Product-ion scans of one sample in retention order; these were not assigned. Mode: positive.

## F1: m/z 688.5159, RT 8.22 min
* 685.4461 [1921]
* 652.4976 [1659]
* 612.4651 [2147]
* 595.4543 [1598]
* 594.4564 [3328]
* 581.4932 [1604]
* 580.4907 [3555]
* 566.4587 [3220]
* 548.4453 [1575]
* 534.4872 [1462]
* 492.4775 [2866]
* 475.4490 [3303]
* 473.4337 [1504]
* 359.0264 [1339]
* 355.0680 [2264]
* 223.0630 [1329]
* 196.0637 [7690]
* 179.0371 [10000]
* 178.0531 [1349]
* 160.0423 [4773]
* 122.0263 [1339]
* 120.0113 [1555]

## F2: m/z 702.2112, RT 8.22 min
* 699.9570 [811]
* 699.6398 [842]
* 430.0917 [972]
* 429.0879 [2297]
* 427.3143 [884]
* 371.1028 [1832]
* 359.0285 [2484]
* 357.0661 [1741]
* 356.0679 [4773]
* 355.0677 [10000]
* 341.0148 [2747]
* 300.0647 [861]
* 299.0626 [3677]
* 286.0078 [857]
* 285.0077 [2308]
* 281.0508 [2898]
* 267.9991 [811]
* 266.9989 [1547]
* 225.0435 [1913]
* 223.0634 [5410]
* 207.0338 [1188]
* 149.0441 [1132]

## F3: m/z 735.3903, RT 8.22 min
* 735.3917 [10000]
* 733.8271 [159]
* 733.4814 [427]
* 732.8048 [101]
* 732.6612 [130]
* 732.4842 [815]
* 732.4207 [191]
* 732.1494 [120]
* 731.7985 [147]
* 704.8051 [132]
* 625.4509 [142]
* 624.4561 [220]
* 615.4458 [138]
* 580.4626 [118]
* 427.3177 [102]
* 382.2007 [109]
* 359.2917 [184]
* 358.2765 [117]
* 357.2780 [313]
* 277.2179 [130]
* 149.1328 [120]
* 117.0917 [105]

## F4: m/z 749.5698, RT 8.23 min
* 749.5634 [1823]
* 747.5358 [2632]
* 747.4415 [1974]
* 747.1127 [1154]
* 746.4859 [1704]
* 746.4385 [1510]
* 731.5505 [1273]
* 691.3731 [1887]
* 594.4180 [2449]
* 427.3117 [1198]
* 373.2705 [5112]
* 359.2914 [2556]
* 358.2777 [1748]
* 357.2747 [5190]
* 356.2640 [4314]
* 355.2625 [10000]
* 337.2464 [2233]
* 309.2543 [5229]
* 277.2140 [1532]
* 221.1507 [1273]
* 133.0856 [1423]
* 107.0862 [1294]

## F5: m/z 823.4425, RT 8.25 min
* 823.4435 [10000]
* 821.8719 [211]
* 821.7111 [158]
* 821.5924 [270]
* 821.5073 [216]
* 820.5738 [158]
* 820.5139 [168]
* 820.4489 [391]
* 820.2068 [437]
* 819.9576 [134]
* 819.8566 [183]
* 819.5207 [166]
* 791.5352 [236]
* 687.1819 [162]
* 655.4830 [221]
* 411.3236 [134]
* 175.1311 [198]
* 137.1327 [142]
* 123.0424 [125]
* 117.0897 [234]
* 89.0601 [224]
* 81.0697 [142]

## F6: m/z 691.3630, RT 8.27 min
* 691.3638 [10000]
* 689.5310 [298]
* 689.4811 [215]
* 688.7834 [125]
* 688.4465 [295]
* 653.5124 [112]
* 652.4940 [134]
* 594.4446 [235]
* 580.4888 [220]
* 571.4108 [290]
* 566.4592 [117]
* 564.4437 [156]
* 492.4711 [125]
* 475.4507 [115]
* 473.4220 [117]
* 338.2332 [127]
* 337.2358 [502]
* 196.0633 [429]
* 180.1004 [118]
* 179.0366 [751]
* 160.0414 [229]
* 120.0092 [150]

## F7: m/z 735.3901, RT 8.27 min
* 735.3891 [10000]
* 733.8384 [81]
* 733.6392 [178]
* 733.5922 [124]
* 733.5195 [199]
* 733.4161 [79]
* 732.9077 [73]
* 732.6653 [144]
* 732.4750 [210]
* 732.4185 [117]
* 723.4381 [72]
* 704.7931 [118]
* 664.4529 [85]
* 621.4462 [76]
* 616.4589 [83]
* 615.4406 [173]
* 359.2919 [98]
* 357.2735 [171]
* 355.2651 [103]
* 343.2609 [107]
* 215.1801 [71]
* 161.1316 [73]

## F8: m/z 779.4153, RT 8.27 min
* 779.4144 [10000]
* 777.6900 [253]
* 777.6469 [126]
* 777.4911 [319]
* 777.1250 [164]
* 776.4948 [203]
* 776.4320 [253]
* 776.1690 [625]
* 775.8367 [184]
* 726.5532 [176]
* 722.4634 [209]
* 703.4558 [143]
* 659.4713 [132]
* 502.2574 [155]
* 486.2592 [200]
* 357.2785 [129]
* 215.1791 [159]
* 191.1058 [118]
* 188.1477 [117]
* 180.1003 [170]
* 163.1494 [165]
* 148.0043 [147]

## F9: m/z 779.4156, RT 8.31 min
* 779.4171 [10000]
* 777.7657 [219]
* 777.5582 [439]
* 777.4772 [503]
* 777.1676 [325]
* 776.9799 [178]
* 776.8286 [249]
* 776.5609 [247]
* 776.4947 [699]
* 776.4219 [202]
* 776.1683 [1229]
* 775.8237 [953]
* 775.6185 [245]
* 775.4922 [231]
* 726.5396 [172]
* 703.4530 [178]
* 663.4500 [200]
* 502.2549 [219]
* 357.2726 [415]
* 291.2267 [182]
* 255.2100 [204]
* 133.0829 [286]

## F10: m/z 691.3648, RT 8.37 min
* 691.3654 [10000]
* 689.5161 [1383]
* 688.3848 [390]
* 688.1254 [395]
* 671.5082 [472]
* 571.4186 [342]
* 565.4442 [1047]
* 564.4393 [2179]
* 553.5385 [470]
* 552.5297 [1741]
* 546.4265 [559]
* 527.5203 [322]
* 526.5098 [438]
* 509.5063 [623]
* 508.5069 [1570]
* 504.4136 [457]
* 357.2784 [290]
* 321.2401 [465]
* 315.2318 [771]
* 285.2534 [267]
* 256.2598 [292]
* 252.2677 [356]

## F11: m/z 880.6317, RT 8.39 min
* 556.5513 [911]
* 555.5507 [3821]
* 554.5476 [9985]
* 538.5228 [841]
* 537.5408 [3486]
* 536.5375 [10000]
* 518.5245 [540]
* 316.3192 [750]
* 302.3031 [861]
* 298.3098 [1382]
* 285.3000 [328]
* 284.2931 [1108]
* 280.2982 [468]
* 270.2825 [427]
* 266.2859 [341]

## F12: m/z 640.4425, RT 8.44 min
* 640.4393 [10000]
* 638.9042 [289]
* 638.7481 [1401]
* 638.6006 [578]
* 638.4427 [348]
* 638.3848 [305]
* 637.4678 [510]
* 608.4319 [370]
* 603.4240 [820]
* 602.4150 [311]
* 601.4171 [715]
* 527.4805 [255]
* 311.2921 [814]
* 283.2592 [1060]
* 237.1062 [286]
* 144.0761 [295]
* 142.9406 [482]

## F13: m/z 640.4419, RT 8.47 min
* 640.4406 [10000]
* 638.4832 [443]
* 638.4434 [543]
* 637.4335 [502]
* 637.3911 [513]
* 607.9324 [383]
* 604.4356 [1030]
* 603.4356 [3132]
* 602.4180 [536]
* 601.4191 [710]
* 414.2990 [476]
* 325.2067 [468]
* 324.2067 [1201]
* 313.2681 [446]
* 311.2897 [491]
* 283.2624 [781]
* 281.1393 [364]
* 267.1286 [454]
* 221.1369 [376]
* 177.1104 [450]
* 142.9400 [379]
* 97.0286 [338]

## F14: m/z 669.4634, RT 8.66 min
* 669.4610 [10000]
* 667.9297 [713]
* 667.7607 [367]
* 667.6697 [375]
* 667.5378 [299]
* 667.4178 [267]
* 666.6339 [320]
* 666.4739 [307]
* 589.4263 [244]
* 504.3185 [220]
* 469.3247 [278]
* 405.2444 [212]
* 339.2672 [207]
* 312.2986 [249]
* 311.2977 [393]
* 299.2574 [212]
* 171.1371 [218]
* 144.0768 [331]
* 133.0843 [535]
* 104.9927 [254]

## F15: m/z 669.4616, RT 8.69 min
* 669.4633 [10000]
* 667.9158 [977]
* 667.7579 [386]
* 667.6581 [268]
* 667.5297 [694]
* 667.4229 [535]
* 666.6473 [383]
* 666.4658 [277]
* 666.1315 [237]
* 650.4996 [286]
* 359.2941 [249]
* 359.0220 [473]
* 357.2871 [240]
* 312.3049 [240]
* 311.2934 [747]
* 284.8163 [352]
* 255.1163 [252]
* 247.2449 [258]
* 87.0448 [249]

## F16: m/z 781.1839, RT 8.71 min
* 781.1843 [10000]
* 431.0842 [226]
* 373.1010 [392]
* 372.1016 [222]
* 371.0999 [272]
* 361.0256 [182]
* 359.0298 [274]
* 358.0669 [323]
* 357.0668 [957]
* 356.0706 [807]
* 355.0675 [929]
* 343.0140 [247]
* 342.0144 [220]
* 341.0164 [218]
* 301.0603 [172]
* 300.0632 [228]
* 299.0599 [197]
* 287.0035 [188]
* 282.0501 [249]
* 281.0520 [249]
* 266.9967 [172]
* 223.0634 [408]

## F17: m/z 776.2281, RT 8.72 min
* 445.1175 [1199]
* 431.0871 [769]
* 430.0879 [864]
* 429.0872 [2961]
* 372.1015 [1387]
* 371.0999 [3894]
* 360.0273 [1061]
* 359.0276 [2053]
* 357.0665 [1855]
* 356.0697 [3655]
* 355.0694 [10000]
* 343.0117 [786]
* 341.0168 [2184]
* 299.0608 [3110]
* 297.0824 [1008]
* 285.0093 [1404]
* 282.0510 [1078]
* 281.0504 [2891]
* 266.9990 [2086]
* 225.0430 [773]
* 223.0626 [2786]
* 149.0450 [1038]

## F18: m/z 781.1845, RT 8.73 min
* 781.1862 [10000]
* 779.5020 [496]
* 432.0887 [278]
* 431.0861 [621]
* 373.0975 [475]
* 372.0997 [399]
* 361.0266 [257]
* 360.0282 [389]
* 358.0656 [455]
* 357.0659 [778]
* 356.0689 [1002]
* 355.0673 [1378]
* 343.0122 [240]
* 341.0194 [293]
* 301.0559 [237]
* 300.0575 [306]
* 299.0605 [546]
* 285.0113 [308]
* 282.0517 [254]
* 281.0507 [544]
* 266.9958 [302]
* 223.0654 [244]

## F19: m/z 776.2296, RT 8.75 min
* 774.5815 [775]
* 773.5638 [1421]
* 445.1161 [1082]
* 431.0897 [924]
* 429.0906 [1736]
* 372.1021 [1323]
* 371.0984 [2986]
* 360.0288 [992]
* 359.0262 [2854]
* 357.0677 [3015]
* 356.0706 [3071]
* 355.0683 [10000]
* 341.0182 [1888]
* 299.0626 [3098]
* 297.0800 [1711]
* 285.0098 [1711]
* 281.0509 [2522]
* 266.9992 [1146]
* 225.0446 [1481]
* 223.0627 [2930]
* 149.0464 [1388]
* 147.0630 [767]

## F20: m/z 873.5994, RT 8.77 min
* 873.5986 [10000]
* 871.6849 [229]
* 871.5682 [1324]
* 870.5822 [218]
* 823.5110 [258]
* 737.5063 [238]
* 564.4965 [272]
* 447.2914 [376]
* 279.2335 [338]
* 121.1000 [224]

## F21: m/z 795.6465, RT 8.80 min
* 793.5352 [773]
* 793.4397 [1284]
* 792.5101 [596]
* 402.3444 [1863]
* 401.3393 [4956]
* 386.3096 [845]
* 385.3111 [2378]
* 384.3328 [3000]
* 383.3304 [10000]
* 365.3216 [1449]
* 357.2805 [2302]
* 339.2727 [653]
* 283.2430 [1231]
* 257.2246 [627]
* 255.2100 [1449]
* 215.1768 [1036]
* 203.1781 [974]
* 201.1635 [1187]
* 175.1316 [729]
* 161.1320 [733]
* 149.1345 [591]
* 147.1165 [689]

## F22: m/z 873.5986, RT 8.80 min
* 873.5978 [10000]
* 871.6404 [435]
* 871.5660 [648]
* 870.5989 [337]
* 862.4694 [270]
* 824.5338 [266]
* 357.2802 [470]
* 277.2121 [291]
* 117.0941 [287]

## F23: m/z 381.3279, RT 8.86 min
* 381.3259 [10000]
* 367.3094 [483]
* 366.3043 [802]
* 312.3260 [2148]
* 242.2465 [526]
* 209.0775 [783]
* 200.1279 [539]
* 188.1278 [587]
* 187.1223 [4497]
* 186.1163 [514]
* 185.1104 [563]
* 175.1129 [526]
* 173.1064 [894]
* 147.1151 [465]
* 121.1013 [490]
* 107.0845 [569]

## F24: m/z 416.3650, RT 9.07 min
* 416.3644 [2886]
* 205.1216 [320]
* 191.1067 [2368]
* 177.0910 [604]
* 164.0835 [338]
* 152.0804 [1993]
* 151.0752 [10000]
* 150.0671 [2358]
* 123.0794 [439]
* 122.0717 [353]

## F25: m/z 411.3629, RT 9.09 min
* 409.3498 [607]
* 205.1208 [757]
* 191.1057 [2258]
* 177.0912 [1490]
* 175.1490 [324]
* 152.0826 [611]
* 151.0749 [10000]
* 150.0668 [1306]
* 135.0812 [497]
* 131.0833 [306]
* 123.0810 [659]
* 109.0660 [1218]

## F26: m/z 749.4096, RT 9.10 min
* 749.4057 [10000]
* 746.8226 [340]
* 746.4919 [720]
* 746.1851 [352]
* 745.8251 [1396]
* 579.5133 [334]
* 578.5133 [536]
* 233.1755 [502]
* 186.1232 [293]
* 133.0858 [290]
* 117.0929 [240]

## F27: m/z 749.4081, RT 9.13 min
* 749.4102 [10000]
* 747.4907 [259]
* 746.4957 [432]
* 746.1577 [610]
* 745.8286 [311]
* 629.4604 [204]
* 579.5150 [236]
* 578.5097 [305]
* 524.5009 [228]
* 108.0853 [180]
* 89.0598 [208]

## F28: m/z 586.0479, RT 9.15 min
* 586.0476 [4285]
* 583.4048 [401]
* 559.0214 [1515]
* 558.0143 [10000]
* 475.9952 [1641]
* 455.9915 [788]
* 413.9792 [662]
* 331.9463 [354]
* 329.9534 [602]
* 165.1251 [513]
* 157.1029 [499]
* 121.1001 [788]
* 111.0455 [420]

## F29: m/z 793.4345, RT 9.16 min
* 793.4355 [10000]
* 791.5134 [300]
* 790.8640 [303]
* 790.5802 [327]
* 790.1793 [505]
* 789.5204 [314]
* 758.0044 [293]
* 736.4870 [423]
* 636.4003 [341]
* 563.3764 [283]
* 512.8316 [307]
* 447.2587 [259]
* 397.3060 [375]
* 383.3308 [433]
* 357.2773 [358]
* 233.1707 [276]
* 81.0680 [287]

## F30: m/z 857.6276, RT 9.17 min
* 855.1961 [860]
* 804.5990 [543]
* 803.5925 [511]
* 799.8683 [414]
* 449.3359 [780]
* 448.3306 [3115]
* 447.3251 [10000]
* 359.2835 [353]
* 358.2844 [974]
* 357.2796 [6265]
* 340.2692 [787]
* 339.2679 [3062]
* 337.2152 [303]
* 321.2602 [1344]
* 311.1995 [406]
* 215.1780 [389]
* 203.1425 [322]
* 201.1660 [381]
* 189.1620 [351]
* 163.1494 [313]
* 135.1159 [408]
